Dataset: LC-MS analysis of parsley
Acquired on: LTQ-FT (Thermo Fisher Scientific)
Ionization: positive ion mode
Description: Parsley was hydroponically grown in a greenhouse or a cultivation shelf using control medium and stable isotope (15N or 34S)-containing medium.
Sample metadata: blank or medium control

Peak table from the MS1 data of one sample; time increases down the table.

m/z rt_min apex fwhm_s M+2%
249.2060 102.86 7.0e3 35 -
671.5461 102.86 6.7e3 19 -
562.3221 102.86 6.1e3 21 -
580.3324 102.90 6.0e3 19 -
425.3159 102.93 1.6e4 25 -
776.2328 102.93 1.2e4 101 -
598.4891 102.93 1.2e4 25 -
745.5393 102.93 1.2e4 35 -
585.4708 102.93 7.7e3 13 -
628.4999 102.97 1.3e4 25 -
866.4615 102.97 1.1e4 60 -
774.5951 102.97 1.0e4 41 -
524.3074 102.97 8.7e3 62 -
630.4942 102.97 8.4e3 45 -
478.3013 102.97 8.4e3 14 -
925.2725 102.97 7.2e3 17 -
716.5673 102.97 6.4e3 35 -
504.3165 102.97 6.3e3 8 -
596.3273 102.97 5.4e3 25 -
282.2790 103.00 1.3e4 33 -
608.3955 103.00 1.3e4 10 -
651.5200 103.00 1.2e4 19 -
450.3209 103.00 8.9e3 19 -
253.0860 103.04 1.5e4 14 -
589.4291 103.04 1.2e4 33 -
492.2811 103.04 8.6e3 12 -
220.2573 103.04 8.4e3 37 -
620.3652 103.04 6.0e3 14 -
590.3536 103.04 5.7e3 47 -
482.4054 103.04 5.2e3 14 -
809.5603 103.07 1.5e4 23 -
750.7342 103.07 1.0e4 39 -
818.6020 103.07 5.0e3 23 -
604.4064 103.10 1.4e4 23 -
638.4335 103.10 1.3e4 37 -
892.6595 103.10 1.2e4 16 -
612.5056 103.10 1.1e4 37 -
564.3380 103.10 1.1e4 37 -
654.5750 103.10 1.1e4 58 -
750.9888 103.10 9.7e3 27 -
